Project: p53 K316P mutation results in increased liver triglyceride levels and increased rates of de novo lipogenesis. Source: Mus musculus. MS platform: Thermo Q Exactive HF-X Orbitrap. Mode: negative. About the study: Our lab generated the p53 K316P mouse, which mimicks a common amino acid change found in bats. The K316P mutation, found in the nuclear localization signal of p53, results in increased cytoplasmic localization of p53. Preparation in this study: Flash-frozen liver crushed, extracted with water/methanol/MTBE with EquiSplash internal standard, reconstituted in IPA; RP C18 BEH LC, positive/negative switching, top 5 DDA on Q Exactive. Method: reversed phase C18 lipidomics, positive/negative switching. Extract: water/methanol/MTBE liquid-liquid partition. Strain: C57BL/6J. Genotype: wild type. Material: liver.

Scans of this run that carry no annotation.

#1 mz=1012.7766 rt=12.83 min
| m/z | norm. int. |
| :-: | :-: |
| 78.958 | 54.2 |
| 83.905 | 44.0 |
| 233.201 | 48.9 |
| 283.243 | 63.3 |
| 327.234 | 100.0 |
| 391.232 | 48.1 |
| 406.689 | 46.7 |

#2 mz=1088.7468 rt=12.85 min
| m/z | norm. int. |
| :-: | :-: |
| 143.118 | 67.9 |
| 155.081 | 85.9 |
| 186.124 | 38.9 |
| 197.129 | 100.0 |
| 256.202 | 32.4 |
| 602.117 | 39.5 |
| 905.784 | 33.7 |
| 1088.754 | 36.1 |

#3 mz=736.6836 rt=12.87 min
| m/z | norm. int. |
| :-: | :-: |
| 61.006 | 100.0 |
| 95.028 | 46.5 |
| 160.924 | 53.9 |
| 283.203 | 50.4 |
| 421.775 | 54.7 |

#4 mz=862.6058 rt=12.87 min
| m/z | norm. int. |
| :-: | :-: |
| 61.011 | 21.7 |
| 213.014 | 17.2 |
| 214.786 | 100.0 |
| 389.409 | 9.9 |

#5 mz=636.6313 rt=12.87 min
| m/z | norm. int. |
| :-: | :-: |
| 199.095 | 18.9 |
| 217.036 | 80.3 |
| 378.374 | 100.0 |
| 515.378 | 23.4 |
| 636.632 | 37.1 |

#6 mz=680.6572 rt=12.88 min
| m/z | norm. int. |
| :-: | :-: |
| 61.005 | 64.5 |
| 141.993 | 31.2 |
| 166.992 | 100.0 |
| 167.996 | 52.2 |

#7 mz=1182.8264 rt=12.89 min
| m/z | norm. int. |
| :-: | :-: |
| 81.935 | 18.0 |
| 155.082 | 21.2 |
| 180.178 | 14.5 |
| 197.129 | 20.7 |
| 215.086 | 100.0 |
| 302.239 | 20.8 |
| 328.253 | 14.3 |
| 545.620 | 15.2 |
| 666.510 | 16.2 |
| 805.373 | 17.2 |

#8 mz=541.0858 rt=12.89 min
| m/z | norm. int. |
| :-: | :-: |
| 61.013 | 7.5 |
| 106.862 | 3.7 |
| 137.155 | 3.8 |
| 163.105 | 4.2 |
| 195.023 | 8.4 |
| 213.014 | 74.2 |
| 265.878 | 3.9 |
| 274.339 | 3.8 |
| 302.183 | 9.4 |
| 497.096 | 100.0 |

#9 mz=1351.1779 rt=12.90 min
| m/z | norm. int. |
| :-: | :-: |
| 103.919 | 39.3 |
| 1351.176 | 100.0 |

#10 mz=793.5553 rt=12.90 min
| m/z | norm. int. |
| :-: | :-: |
| 61.007 | 100.0 |
| 217.173 | 53.5 |
| 302.241 | 76.3 |
| 495.210 | 45.8 |

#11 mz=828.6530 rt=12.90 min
| m/z | norm. int. |
| :-: | :-: |
| 61.004 | 19.5 |
| 78.958 | 94.9 |
| 168.042 | 53.8 |
| 281.249 | 100.0 |
| 302.193 | 17.5 |
| 367.359 | 31.2 |
| 475.371 | 11.2 |
| 556.707 | 12.1 |
| 694.214 | 11.4 |
| 789.217 | 11.1 |

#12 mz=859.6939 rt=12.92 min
| m/z | norm. int. |
| :-: | :-: |
| 78.958 | 77.4 |
| 120.077 | 21.0 |
| 126.921 | 22.2 |
| 163.174 | 21.2 |
| 168.043 | 83.7 |
| 198.778 | 20.7 |
| 216.099 | 100.0 |
| 398.117 | 22.2 |

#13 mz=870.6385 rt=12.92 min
| m/z | norm. int. |
| :-: | :-: |
| 61.002 | 37.0 |
| 61.005 | 43.4 |
| 116.080 | 45.0 |
| 125.048 | 32.2 |
| 257.022 | 100.0 |
| 323.703 | 34.5 |
| 870.633 | 41.6 |

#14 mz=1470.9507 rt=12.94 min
| m/z | norm. int. |
| :-: | :-: |
| 128.902 | 3.9 |
| 152.995 | 45.3 |
| 277.217 | 16.3 |
| 279.233 | 100.0 |
| 280.237 | 21.8 |
| 301.218 | 7.7 |
| 302.188 | 7.8 |
| 415.229 | 18.8 |
| 433.236 | 6.9 |
| 719.449 | 4.5 |

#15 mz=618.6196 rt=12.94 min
| m/z | norm. int. |
| :-: | :-: |
| 61.011 | 14.4 |
| 61.014 | 12.4 |
| 79.016 | 8.8 |
| 128.118 | 9.3 |
| 233.882 | 8.8 |
| 266.248 | 14.9 |
| 268.264 | 51.7 |
| 302.183 | 17.1 |
| 456.560 | 8.6 |
| 618.623 | 100.0 |

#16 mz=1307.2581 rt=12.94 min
| m/z | norm. int. |
| :-: | :-: |
| 201.976 | 10.9 |
| 214.816 | 26.9 |
| 214.841 | 100.0 |
| 507.691 | 12.4 |
| 534.341 | 12.6 |
| 551.821 | 12.3 |

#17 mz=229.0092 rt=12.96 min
| m/z | norm. int. |
| :-: | :-: |
| 229.009 | 100.0 |

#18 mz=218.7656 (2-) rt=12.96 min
| m/z | norm. int. |
| :-: | :-: |
| 61.011 | 37.3 |
| 61.064 | 23.1 |
| 132.990 | 49.7 |
| 154.992 | 28.8 |
| 170.987 | 54.8 |
| 175.630 | 26.4 |
| 178.992 | 65.1 |
| 190.991 | 31.3 |
| 198.981 | 100.0 |
| 198.999 | 97.9 |

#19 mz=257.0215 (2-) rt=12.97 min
| m/z | norm. int. |
| :-: | :-: |
| 54.450 | 8.4 |
| 60.688 | 8.7 |
| 92.995 | 9.7 |
| 209.002 | 12.5 |
| 213.014 | 100.0 |
| 216.990 | 37.8 |
| 217.934 | 16.0 |
| 217.957 | 16.6 |
| 228.990 | 15.2 |
| 236.996 | 19.1 |

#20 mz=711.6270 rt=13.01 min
| m/z | norm. int. |
| :-: | :-: |
| 61.009 | 23.3 |
| 61.987 | 100.0 |
| 72.053 | 15.2 |
| 119.922 | 13.8 |
| 217.248 | 15.7 |
| 314.920 | 14.1 |
| 323.704 | 14.7 |
| 333.131 | 15.5 |
| 462.001 | 13.9 |
| 616.588 | 15.7 |

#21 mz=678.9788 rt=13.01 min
| m/z | norm. int. |
| :-: | :-: |
| 61.012 | 4.7 |
| 61.015 | 8.4 |
| 166.992 | 100.0 |
| 170.176 | 4.8 |
| 302.238 | 10.2 |
| 314.985 | 19.5 |
| 325.220 | 4.8 |
| 444.041 | 4.5 |
| 492.137 | 4.2 |
| 678.979 | 13.4 |

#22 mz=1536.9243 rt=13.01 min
| m/z | norm. int. |
| :-: | :-: |
| 152.996 | 31.7 |
| 277.217 | 30.3 |
| 278.220 | 9.6 |
| 279.233 | 100.0 |
| 280.237 | 25.0 |
| 387.311 | 5.7 |
| 413.213 | 5.9 |
| 415.224 | 10.8 |
| 851.430 | 8.0 |
| 1468.905 | 15.3 |

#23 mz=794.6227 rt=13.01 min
| m/z | norm. int. |
| :-: | :-: |
| 61.007 | 24.2 |
| 61.010 | 43.7 |
| 80.033 | 22.3 |
| 219.065 | 100.0 |
| 254.097 | 21.3 |
| 277.300 | 23.8 |
| 302.234 | 38.2 |
| 337.280 | 21.2 |
| 779.601 | 32.4 |

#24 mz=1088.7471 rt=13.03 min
| m/z | norm. int. |
| :-: | :-: |
| 143.118 | 42.7 |
| 155.082 | 69.7 |
| 186.125 | 41.0 |
| 197.129 | 88.6 |
| 256.204 | 42.9 |
| 302.191 | 100.0 |
| 536.250 | 27.8 |
| 576.994 | 28.6 |
| 710.818 | 61.4 |
| 1088.733 | 29.6 |

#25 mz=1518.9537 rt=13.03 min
| m/z | norm. int. |
| :-: | :-: |
| 136.338 | 5.0 |
| 152.995 | 28.2 |
| 279.233 | 100.0 |
| 280.236 | 26.7 |
| 415.228 | 9.8 |
| 528.910 | 6.0 |
| 712.620 | 7.0 |
| 766.667 | 5.2 |
| 901.457 | 6.0 |
| 902.461 | 6.3 |

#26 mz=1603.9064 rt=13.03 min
| m/z | norm. int. |
| :-: | :-: |
| 152.995 | 28.5 |
| 277.217 | 32.9 |
| 279.233 | 100.0 |
| 279.354 | 6.7 |
| 350.086 | 7.8 |
| 415.220 | 10.8 |
| 531.899 | 7.5 |
| 853.437 | 12.9 |
| 1467.928 | 17.5 |

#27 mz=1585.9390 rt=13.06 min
| m/z | norm. int. |
| :-: | :-: |
| 140.026 | 5.8 |
| 152.995 | 19.3 |
| 279.233 | 100.0 |
| 289.169 | 6.0 |
| 302.184 | 13.0 |
| 335.320 | 6.4 |
| 711.974 | 10.2 |
| 1209.185 | 7.1 |
| 1461.957 | 5.9 |
| 1517.934 | 9.4 |

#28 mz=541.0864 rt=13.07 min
| m/z | norm. int. |
| :-: | :-: |
| 61.011 | 9.7 |
| 118.990 | 4.9 |
| 195.023 | 8.5 |
| 213.014 | 87.9 |
| 231.025 | 6.7 |
| 257.005 | 6.7 |
| 433.339 | 4.6 |
| 497.095 | 100.0 |

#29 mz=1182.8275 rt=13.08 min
| m/z | norm. int. |
| :-: | :-: |
| 100.134 | 75.7 |
| 113.867 | 78.6 |
| 219.778 | 75.4 |
| 343.887 | 77.2 |
| 432.429 | 81.4 |
| 587.218 | 74.2 |
| 673.828 | 98.6 |
| 710.505 | 100.0 |

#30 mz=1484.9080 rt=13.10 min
| m/z | norm. int. |
| :-: | :-: |
| 135.080 | 15.7 |
| 152.995 | 26.6 |
| 202.216 | 19.7 |
| 277.217 | 21.3 |
| 279.234 | 100.0 |
| 415.221 | 18.7 |
| 524.494 | 15.6 |
| 596.300 | 17.7 |
| 709.462 | 28.6 |

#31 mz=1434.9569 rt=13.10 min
| m/z | norm. int. |
| :-: | :-: |
| 152.995 | 53.5 |
| 265.219 | 35.0 |
| 266.219 | 7.9 |
| 279.233 | 100.0 |
| 280.237 | 24.5 |
| 415.228 | 14.1 |

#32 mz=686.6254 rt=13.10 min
| m/z | norm. int. |
| :-: | :-: |
| 110.001 | 74.4 |
| 246.058 | 85.1 |
| 265.185 | 93.6 |
| 297.094 | 100.0 |
| 471.103 | 94.7 |
| 500.806 | 98.7 |

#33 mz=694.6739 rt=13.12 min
| m/z | norm. int. |
| :-: | :-: |
| 61.015 | 100.0 |
| 88.078 | 49.0 |
| 103.034 | 47.2 |
| 109.019 | 42.5 |
| 271.971 | 56.2 |

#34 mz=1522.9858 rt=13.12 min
| m/z | norm. int. |
| :-: | :-: |
| 110.062 | 5.4 |
| 152.995 | 60.6 |
| 157.545 | 5.3 |
| 175.749 | 4.7 |
| 279.233 | 100.0 |
| 280.237 | 30.9 |
| 305.250 | 14.3 |
| 415.226 | 18.0 |
| 416.231 | 5.4 |
| 662.935 | 7.0 |

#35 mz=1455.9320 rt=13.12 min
| m/z | norm. int. |
| :-: | :-: |
| 152.995 | 26.8 |
| 194.023 | 10.9 |
| 224.822 | 11.8 |
| 265.218 | 36.4 |
| 279.233 | 100.0 |
| 302.236 | 46.1 |
| 415.222 | 13.4 |
| 513.912 | 11.7 |
| 563.370 | 13.1 |
| 936.003 | 11.1 |

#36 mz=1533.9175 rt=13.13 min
| m/z | norm. int. |
| :-: | :-: |
| 107.881 | 12.2 |
| 116.643 | 11.4 |
| 129.905 | 11.6 |
| 152.994 | 23.0 |
| 279.233 | 100.0 |
| 305.187 | 12.7 |
| 464.464 | 11.6 |
| 512.390 | 12.0 |
| 711.028 | 17.1 |

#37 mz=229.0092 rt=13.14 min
| m/z | norm. int. |
| :-: | :-: |
| 229.009 | 100.0 |

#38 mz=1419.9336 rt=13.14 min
| m/z | norm. int. |
| :-: | :-: |
| 152.995 | 45.3 |
| 251.202 | 14.4 |
| 253.217 | 22.5 |
| 277.218 | 12.3 |
| 279.233 | 100.0 |
| 302.182 | 15.6 |
| 389.208 | 9.3 |
| 415.226 | 15.3 |
| 710.475 | 13.8 |
| 1248.411 | 7.7 |

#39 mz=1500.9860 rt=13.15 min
| m/z | norm. int. |
| :-: | :-: |
| 152.995 | 55.4 |
| 206.703 | 7.1 |
| 279.234 | 100.0 |
| 280.236 | 53.8 |
| 281.240 | 18.8 |
| 302.189 | 15.9 |
| 415.225 | 16.3 |
| 416.228 | 14.4 |
| 669.612 | 9.1 |
| 720.965 | 8.3 |

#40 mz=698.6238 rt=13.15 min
| m/z | norm. int. |
| :-: | :-: |
| 61.005 | 100.0 |
| 126.033 | 37.4 |
| 143.861 | 40.1 |
| 175.052 | 40.9 |
| 353.238 | 38.9 |
| 410.022 | 42.3 |
| 692.727 | 47.8 |

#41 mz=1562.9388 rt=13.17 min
| m/z | norm. int. |
| :-: | :-: |
| 126.004 | 4.8 |
| 152.995 | 31.7 |
| 179.268 | 5.2 |
| 279.233 | 100.0 |
| 280.237 | 19.9 |
| 303.232 | 13.0 |
| 343.211 | 6.5 |
| 415.226 | 9.2 |
| 416.230 | 6.5 |
| 1494.943 | 15.8 |

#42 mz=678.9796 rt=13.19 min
| m/z | norm. int. |
| :-: | :-: |
| 61.013 | 8.9 |
| 166.992 | 100.0 |
| 314.987 | 12.9 |
| 678.977 | 17.2 |

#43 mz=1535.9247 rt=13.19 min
| m/z | norm. int. |
| :-: | :-: |
| 115.795 | 13.4 |
| 152.996 | 24.8 |
| 202.234 | 13.8 |
| 277.097 | 14.9 |
| 279.232 | 100.0 |
| 281.705 | 13.5 |
| 433.927 | 14.5 |
| 540.392 | 13.6 |
| 627.871 | 13.3 |
| 709.332 | 16.6 |

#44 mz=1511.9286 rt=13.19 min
| m/z | norm. int. |
| :-: | :-: |
| 152.995 | 25.8 |
| 253.218 | 32.0 |
| 279.233 | 100.0 |
| 280.237 | 7.3 |
| 304.894 | 6.0 |
| 362.817 | 5.3 |
| 415.226 | 6.9 |
| 709.086 | 8.4 |
| 827.424 | 6.9 |
| 1443.918 | 13.8 |

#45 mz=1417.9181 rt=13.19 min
| m/z | norm. int. |
| :-: | :-: |
| 152.995 | 36.1 |
| 167.825 | 8.4 |
| 227.201 | 23.0 |
| 253.217 | 63.8 |
| 279.233 | 100.0 |
| 340.908 | 8.6 |
| 415.226 | 11.6 |
| 709.161 | 12.2 |
| 1417.898 | 12.1 |

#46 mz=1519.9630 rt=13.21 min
| m/z | norm. int. |
| :-: | :-: |
| 119.272 | 5.4 |
| 150.075 | 5.4 |
| 152.995 | 25.6 |
| 161.314 | 5.5 |
| 248.725 | 5.5 |
| 254.946 | 7.4 |
| 279.233 | 100.0 |
| 329.248 | 6.6 |
| 415.227 | 11.4 |
| 705.229 | 8.0 |

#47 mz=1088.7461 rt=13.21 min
| m/z | norm. int. |
| :-: | :-: |
| 155.082 | 75.5 |
| 186.124 | 61.3 |
| 197.130 | 100.0 |
| 256.203 | 54.8 |
| 381.017 | 37.1 |
| 382.683 | 37.2 |
| 626.642 | 34.5 |
| 706.316 | 41.2 |
| 1088.744 | 59.2 |

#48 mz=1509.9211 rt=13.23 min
| m/z | norm. int. |
| :-: | :-: |
| 110.373 | 26.1 |
| 136.856 | 29.9 |
| 217.051 | 100.0 |
| 279.232 | 74.6 |
| 309.738 | 24.7 |
| 380.757 | 31.4 |
| 491.188 | 26.8 |

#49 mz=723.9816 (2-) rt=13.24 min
| m/z | norm. int. |
| :-: | :-: |
| 152.995 | 10.4 |
| 279.233 | 100.0 |
| 280.236 | 16.1 |
| 415.226 | 6.0 |

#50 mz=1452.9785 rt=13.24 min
| m/z | norm. int. |
| :-: | :-: |
| 152.995 | 47.9 |
| 153.998 | 7.4 |
| 154.999 | 8.1 |
| 279.233 | 100.0 |
| 280.236 | 90.9 |
| 281.239 | 39.9 |
| 282.242 | 11.6 |
| 415.225 | 11.3 |
| 416.230 | 13.3 |
| 417.231 | 11.0 |

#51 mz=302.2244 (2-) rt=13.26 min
| m/z | norm. int. |
| :-: | :-: |
| 61.014 | 100.0 |
| 73.119 | 46.9 |
| 100.443 | 55.6 |
| 129.889 | 43.8 |
| 157.403 | 44.1 |
| 177.859 | 42.0 |
| 198.960 | 46.9 |
| 218.823 | 45.8 |
| 227.474 | 54.7 |
| 257.023 | 51.3 |

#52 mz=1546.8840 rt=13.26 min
| m/z | norm. int. |
| :-: | :-: |
| 152.994 | 17.1 |
| 202.883 | 18.2 |
| 217.168 | 54.9 |
| 238.550 | 18.4 |
| 279.234 | 100.0 |
| 304.892 | 62.8 |
| 342.908 | 31.1 |
| 360.918 | 42.8 |
| 623.148 | 48.3 |
| 1546.866 | 23.3 |

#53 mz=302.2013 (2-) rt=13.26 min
| m/z | norm. int. |
| :-: | :-: |
| 61.012 | 100.0 |
| 68.129 | 36.4 |
| 84.071 | 35.0 |
| 91.245 | 35.3 |
| 96.867 | 36.3 |
| 109.186 | 42.3 |
| 248.668 | 40.8 |
| 256.024 | 68.4 |
| 257.022 | 48.8 |
| 310.126 | 37.2 |

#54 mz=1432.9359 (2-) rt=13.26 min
| m/z | norm. int. |
| :-: | :-: |
| 242.489 | 44.2 |
| 302.238 | 100.0 |
| 326.194 | 40.6 |
| 492.728 | 47.4 |
| 510.887 | 42.3 |
| 909.334 | 40.7 |

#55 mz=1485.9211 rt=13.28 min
| m/z | norm. int. |
| :-: | :-: |
| 152.995 | 17.8 |
| 279.234 | 100.0 |
| 415.227 | 13.5 |
| 489.058 | 2.4 |
| 709.668 | 3.5 |
| 869.413 | 5.2 |
| 1121.650 | 2.8 |
| 1485.905 | 4.4 |

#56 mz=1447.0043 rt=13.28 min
| m/z | norm. int. |
| :-: | :-: |
| 152.995 | 30.9 |
| 215.081 | 3.2 |
| 279.233 | 100.0 |
| 280.237 | 2.4 |
| 415.226 | 22.0 |
| 433.237 | 8.6 |
| 695.468 | 11.3 |

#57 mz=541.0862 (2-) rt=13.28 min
| m/z | norm. int. |
| :-: | :-: |
| 60.121 | 4.2 |
| 61.017 | 5.8 |
| 61.020 | 7.4 |
| 116.919 | 4.4 |
| 118.792 | 4.3 |
| 167.312 | 4.9 |
| 195.024 | 7.7 |
| 213.014 | 83.6 |
| 302.244 | 9.2 |
| 497.096 | 100.0 |

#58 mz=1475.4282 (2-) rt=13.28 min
| m/z | norm. int. |
| :-: | :-: |
| 279.233 | 100.0 |
| 280.237 | 32.7 |
| 305.249 | 14.1 |
| 415.226 | 19.8 |
| 416.229 | 7.4 |
| 433.236 | 8.5 |
| 695.467 | 10.0 |
| 696.472 | 8.3 |
| 721.482 | 7.6 |
| 722.484 | 7.6 |

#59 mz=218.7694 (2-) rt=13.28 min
| m/z | norm. int. |
| :-: | :-: |
| 60.660 | 23.5 |
| 61.590 | 22.8 |
| 87.089 | 23.0 |
| 132.990 | 32.7 |
| 170.986 | 35.9 |
| 178.992 | 91.7 |
| 179.748 | 25.9 |
| 198.982 | 100.0 |
| 198.998 | 51.3 |

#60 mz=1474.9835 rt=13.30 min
| m/z | norm. int. |
| :-: | :-: |
| 152.995 | 41.3 |
| 279.233 | 100.0 |
| 280.236 | 23.8 |
| 305.249 | 16.0 |
| 306.251 | 3.9 |
| 415.226 | 16.6 |
| 416.229 | 4.7 |
| 433.236 | 6.5 |
| 695.467 | 3.1 |
| 721.480 | 3.1 |

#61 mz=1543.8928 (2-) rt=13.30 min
| m/z | norm. int. |
| :-: | :-: |
| 169.333 | 43.0 |
| 186.254 | 43.5 |
| 279.233 | 100.0 |
| 293.359 | 49.8 |
| 298.881 | 45.4 |
| 302.241 | 71.4 |
| 1455.819 | 45.5 |

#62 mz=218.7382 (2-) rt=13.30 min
| m/z | norm. int. |
| :-: | :-: |
| 56.239 | 23.2 |
| 58.446 | 22.9 |
| 61.011 | 59.3 |
| 71.124 | 23.1 |
| 77.098 | 23.9 |
| 92.778 | 23.1 |
| 170.988 | 49.9 |
| 178.992 | 64.6 |
| 198.982 | 100.0 |
| 198.999 | 74.7 |

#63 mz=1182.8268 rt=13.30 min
| m/z | norm. int. |
| :-: | :-: |
| 155.082 | 82.5 |
| 217.978 | 92.2 |
| 453.996 | 91.4 |
| 774.314 | 81.4 |
| 803.789 | 100.0 |

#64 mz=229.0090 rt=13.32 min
| m/z | norm. int. |
| :-: | :-: |
| 229.009 | 100.0 |

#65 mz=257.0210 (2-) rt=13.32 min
| m/z | norm. int. |
| :-: | :-: |
| 60.716 | 16.3 |
| 77.032 | 8.8 |
| 92.182 | 9.5 |
| 192.989 | 17.9 |
| 213.014 | 100.0 |
| 216.990 | 34.2 |
| 217.299 | 26.2 |
| 236.996 | 16.3 |

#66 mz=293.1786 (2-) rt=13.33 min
| m/z | norm. int. |
| :-: | :-: |
| 61.010 | 1.8 |
| 96.959 | 56.6 |
| 136.089 | 1.5 |
| 193.159 | 6.8 |
| 229.029 | 2.1 |
| 242.986 | 1.6 |
| 249.186 | 2.5 |
| 252.988 | 2.0 |
| 272.996 | 3.2 |
| 293.179 | 100.0 |

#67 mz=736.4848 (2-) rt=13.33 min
| m/z | norm. int. |
| :-: | :-: |
| 137.720 | 4.2 |
| 152.398 | 3.5 |
| 152.995 | 13.1 |
| 197.836 | 3.9 |
| 259.121 | 3.9 |
| 279.233 | 100.0 |
| 280.236 | 8.8 |
| 305.249 | 26.2 |
| 415.226 | 7.6 |
| 709.545 | 4.4 |

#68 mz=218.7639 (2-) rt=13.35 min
| m/z | norm. int. |
| :-: | :-: |
| 61.013 | 45.0 |
| 68.921 | 17.9 |
| 132.990 | 25.1 |
| 154.992 | 20.6 |
| 170.987 | 47.2 |
| 178.992 | 43.6 |
| 190.991 | 17.0 |
| 192.905 | 18.0 |
| 198.982 | 100.0 |
| 199.000 | 47.2 |

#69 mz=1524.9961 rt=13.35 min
| m/z | norm. int. |
| :-: | :-: |
| 117.853 | 6.2 |
| 152.995 | 43.2 |
| 190.827 | 6.7 |
| 279.233 | 100.0 |
| 280.237 | 24.5 |
| 302.188 | 13.0 |
| 307.265 | 23.0 |
| 415.225 | 20.6 |
| 669.485 | 6.9 |
| 710.796 | 6.9 |

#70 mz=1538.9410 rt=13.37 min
| m/z | norm. int. |
| :-: | :-: |
| 152.995 | 20.6 |
| 197.287 | 2.4 |
| 254.944 | 6.0 |
| 279.233 | 100.0 |
| 280.236 | 20.6 |
| 415.224 | 9.9 |
| 416.227 | 3.6 |
| 853.436 | 7.3 |
| 854.444 | 5.3 |
| 1470.941 | 13.7 |

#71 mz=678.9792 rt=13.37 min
| m/z | norm. int. |
| :-: | :-: |
| 61.013 | 9.2 |
| 68.096 | 3.7 |
| 74.013 | 4.8 |
| 118.907 | 3.8 |
| 166.992 | 100.0 |
| 170.176 | 4.3 |
| 314.988 | 20.3 |
| 418.834 | 4.8 |
| 678.983 | 12.6 |

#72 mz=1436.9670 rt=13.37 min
| m/z | norm. int. |
| :-: | :-: |
| 152.995 | 45.1 |
| 265.216 | 9.0 |
| 267.234 | 24.0 |
| 268.235 | 6.2 |
| 279.233 | 100.0 |
| 280.237 | 24.6 |
| 415.225 | 19.8 |
| 574.606 | 6.4 |
| 745.206 | 6.6 |

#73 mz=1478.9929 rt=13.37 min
| m/z | norm. int. |
| :-: | :-: |
| 152.995 | 54.7 |
| 279.233 | 100.0 |
| 280.236 | 82.5 |
| 281.240 | 49.4 |
| 305.250 | 21.5 |
| 306.254 | 22.7 |
| 375.939 | 17.0 |
| 415.224 | 23.9 |
| 420.820 | 17.2 |
| 708.930 | 24.9 |

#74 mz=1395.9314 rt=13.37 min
| m/z | norm. int. |
| :-: | :-: |
| 152.995 | 58.0 |
| 209.117 | 10.0 |
| 227.201 | 31.6 |
| 243.828 | 9.8 |
| 253.217 | 18.7 |
| 279.233 | 100.0 |
| 355.962 | 11.0 |
| 415.225 | 14.9 |
| 695.475 | 9.9 |
| 708.912 | 11.8 |

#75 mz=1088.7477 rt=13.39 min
| m/z | norm. int. |
| :-: | :-: |
| 143.119 | 27.7 |
| 155.082 | 67.2 |
| 157.135 | 27.5 |
| 186.124 | 35.1 |
| 197.129 | 100.0 |
| 256.205 | 26.0 |
| 609.340 | 25.0 |
| 690.964 | 25.0 |
| 711.418 | 27.9 |
| 1088.752 | 35.0 |

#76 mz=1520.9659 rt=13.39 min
| m/z | norm. int. |
| :-: | :-: |
| 152.995 | 27.8 |
| 279.233 | 100.0 |
| 280.236 | 16.2 |
| 281.249 | 12.6 |
| 302.188 | 17.2 |
| 415.223 | 10.6 |
| 710.873 | 12.5 |
| 1496.282 | 8.1 |

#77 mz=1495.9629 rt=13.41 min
| m/z | norm. int. |
| :-: | :-: |
| 152.995 | 25.1 |
| 254.944 | 4.0 |
| 279.233 | 100.0 |
| 305.248 | 17.2 |
| 310.970 | 2.9 |
| 415.227 | 12.8 |
| 441.240 | 2.2 |
| 853.438 | 5.3 |
| 879.455 | 4.5 |
| 1495.964 | 9.7 |

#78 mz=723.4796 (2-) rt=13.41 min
| m/z | norm. int. |
| :-: | :-: |
| 152.995 | 10.4 |
| 279.233 | 100.0 |
| 280.236 | 8.9 |
| 415.225 | 6.0 |

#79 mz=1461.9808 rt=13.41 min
| m/z | norm. int. |
| :-: | :-: |
| 152.995 | 35.7 |
| 153.197 | 3.9 |
| 279.233 | 100.0 |
| 293.249 | 15.0 |
| 415.225 | 17.4 |
| 433.235 | 6.6 |
| 695.460 | 6.3 |
| 707.143 | 4.3 |
| 709.703 | 4.6 |
| 1211.556 | 4.2 |

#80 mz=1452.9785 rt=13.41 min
| m/z | norm. int. |
| :-: | :-: |
| 152.995 | 51.9 |
| 198.862 | 7.1 |
| 279.233 | 100.0 |
| 280.236 | 95.0 |
| 281.239 | 40.6 |
| 415.228 | 16.3 |
| 416.229 | 12.4 |
| 417.230 | 8.6 |
| 564.809 | 8.3 |
| 712.166 | 11.0 |

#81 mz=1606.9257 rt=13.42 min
| m/z | norm. int. |
| :-: | :-: |
| 140.962 | 7.8 |
| 152.995 | 22.9 |
| 196.792 | 7.7 |
| 238.314 | 7.6 |
| 279.233 | 100.0 |
| 280.237 | 22.4 |
| 415.223 | 14.9 |
| 712.327 | 15.3 |
| 1129.686 | 8.5 |
| 1470.931 | 15.9 |

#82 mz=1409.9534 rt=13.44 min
| m/z | norm. int. |
| :-: | :-: |
| 152.995 | 51.7 |
| 172.857 | 8.4 |
| 241.218 | 45.2 |
| 279.233 | 100.0 |
| 302.188 | 15.8 |
| 402.957 | 8.3 |
| 415.229 | 13.7 |
| 707.642 | 7.7 |
| 711.094 | 12.3 |
| 974.215 | 7.5 |

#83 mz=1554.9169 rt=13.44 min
| m/z | norm. int. |
| :-: | :-: |
| 152.995 | 18.3 |
| 254.945 | 11.0 |
| 279.232 | 100.0 |
| 280.236 | 21.5 |
| 440.916 | 9.9 |
| 495.110 | 11.2 |
| 509.748 | 9.7 |
| 853.431 | 13.2 |
| 1128.906 | 14.0 |

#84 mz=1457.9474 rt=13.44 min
| m/z | norm. int. |
| :-: | :-: |
| 152.995 | 28.5 |
| 267.233 | 26.9 |
| 279.233 | 100.0 |
| 333.226 | 6.6 |
| 415.226 | 10.9 |
| 942.736 | 8.1 |
| 1457.935 | 11.1 |

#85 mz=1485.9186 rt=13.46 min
| m/z | norm. int. |
| :-: | :-: |
| 152.995 | 23.7 |
| 215.086 | 20.9 |
| 279.233 | 100.0 |
| 280.237 | 4.7 |
| 302.190 | 4.2 |
| 415.225 | 13.8 |
| 672.358 | 3.3 |
| 869.413 | 6.1 |
| 1093.697 | 3.1 |
| 1485.932 | 4.9 |

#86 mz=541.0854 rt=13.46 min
| m/z | norm. int. |
| :-: | :-: |
| 104.911 | 3.8 |
| 195.023 | 12.4 |
| 213.014 | 82.2 |
| 231.025 | 4.5 |
| 232.955 | 4.2 |
| 287.019 | 4.6 |
| 303.058 | 4.1 |
| 316.077 | 4.4 |
| 443.712 | 3.9 |
| 497.095 | 100.0 |

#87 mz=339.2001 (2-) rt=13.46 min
| m/z | norm. int. |
| :-: | :-: |
| 61.016 | 2.4 |
| 61.019 | 1.6 |
| 183.011 | 10.7 |
| 278.985 | 2.6 |
| 290.986 | 3.3 |
| 298.535 | 1.7 |
| 298.993 | 3.3 |
| 302.195 | 5.2 |
| 318.984 | 5.2 |
| 339.200 | 100.0 |

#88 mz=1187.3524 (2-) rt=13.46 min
| m/z | norm. int. |
| :-: | :-: |
| 173.078 | 4.2 |
| 279.233 | 100.0 |
| 280.238 | 12.3 |
| 302.237 | 11.7 |
| 415.224 | 10.5 |
| 706.024 | 7.9 |
| 724.746 | 4.1 |
| 944.023 | 6.0 |
| 1557.708 | 5.0 |
| 2109.405 | 5.6 |

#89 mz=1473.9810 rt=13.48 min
| m/z | norm. int. |
| :-: | :-: |
| 152.995 | 41.4 |
| 279.233 | 100.0 |
| 280.236 | 3.4 |
| 281.248 | 15.7 |
| 302.237 | 4.1 |
| 303.233 | 5.4 |
| 305.249 | 9.3 |
| 415.226 | 20.0 |
| 433.236 | 10.1 |
| 721.481 | 3.4 |

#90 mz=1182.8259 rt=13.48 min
| m/z | norm. int. |
| :-: | :-: |
| 143.118 | 100.0 |
| 193.061 | 57.8 |
| 259.096 | 65.9 |
| 434.237 | 66.0 |
| 788.884 | 66.7 |
| 823.833 | 61.4 |

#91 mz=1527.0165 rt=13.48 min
| m/z | norm. int. |
| :-: | :-: |
| 152.995 | 65.8 |
| 186.083 | 7.7 |
| 279.232 | 100.0 |
| 280.237 | 21.4 |
| 307.264 | 14.4 |
| 415.228 | 16.4 |
| 710.694 | 11.2 |
| 997.613 | 9.1 |

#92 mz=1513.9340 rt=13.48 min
| m/z | norm. int. |
| :-: | :-: |
| 152.995 | 34.3 |
| 161.318 | 11.3 |
| 203.136 | 11.4 |
| 204.483 | 12.0 |
| 244.871 | 11.8 |
| 253.218 | 21.8 |
| 279.233 | 100.0 |
| 280.237 | 16.0 |
| 281.247 | 15.5 |
| 916.917 | 11.6 |

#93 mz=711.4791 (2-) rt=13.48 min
| m/z | norm. int. |
| :-: | :-: |
| 152.995 | 18.1 |
| 253.217 | 58.4 |
| 254.222 | 4.9 |
| 279.233 | 100.0 |
| 280.235 | 16.1 |
| 281.249 | 50.7 |
| 282.252 | 6.5 |
| 389.212 | 5.4 |
| 415.227 | 6.7 |
| 1213.030 | 4.2 |

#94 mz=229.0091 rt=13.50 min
| m/z | norm. int. |
| :-: | :-: |
| 229.009 | 100.0 |

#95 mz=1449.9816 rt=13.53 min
| m/z | norm. int. |
| :-: | :-: |
| 152.995 | 35.8 |
| 279.233 | 100.0 |
| 280.237 | 2.5 |
| 281.248 | 19.9 |
| 415.226 | 22.3 |
| 417.244 | 2.5 |
| 433.236 | 9.1 |
| 695.467 | 6.8 |
| 697.480 | 5.9 |

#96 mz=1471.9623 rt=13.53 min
| m/z | norm. int. |
| :-: | :-: |
| 152.995 | 22.8 |
| 254.944 | 4.0 |
| 279.233 | 100.0 |
| 280.237 | 3.6 |
| 281.249 | 20.3 |
| 415.227 | 12.8 |
| 591.208 | 3.0 |
| 853.445 | 6.5 |
| 855.456 | 7.6 |
| 1471.972 | 10.3 |

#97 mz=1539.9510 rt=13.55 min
| m/z | norm. int. |
| :-: | :-: |
| 152.995 | 25.1 |
| 279.233 | 100.0 |
| 281.250 | 24.4 |
| 415.223 | 14.1 |
| 420.664 | 3.3 |
| 853.443 | 8.5 |
| 855.457 | 7.3 |
| 921.353 | 3.4 |
| 1445.594 | 4.2 |
| 1471.970 | 17.8 |

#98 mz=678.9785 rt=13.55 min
| m/z | norm. int. |
| :-: | :-: |
| 61.012 | 7.0 |
| 84.043 | 3.7 |
| 166.992 | 100.0 |
| 314.987 | 15.4 |
| 376.793 | 3.9 |
| 537.127 | 4.1 |
| 678.975 | 8.6 |

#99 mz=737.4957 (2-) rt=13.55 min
| m/z | norm. int. |
| :-: | :-: |
| 152.995 | 12.3 |
| 168.931 | 3.3 |
| 279.233 | 100.0 |
| 280.235 | 9.7 |
| 281.250 | 3.8 |
| 307.264 | 31.6 |
| 308.266 | 4.3 |
| 415.224 | 8.1 |
| 509.723 | 3.0 |
| 711.179 | 3.1 |

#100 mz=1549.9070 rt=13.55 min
| m/z | norm. int. |
| :-: | :-: |
| 227.260 | 31.5 |
| 279.233 | 85.8 |
| 302.238 | 69.7 |
| 304.891 | 100.0 |
| 342.908 | 38.8 |
| 360.920 | 51.6 |
| 623.149 | 68.3 |
| 625.171 | 40.9 |
| 711.325 | 62.8 |
| 1549.902 | 31.7 |
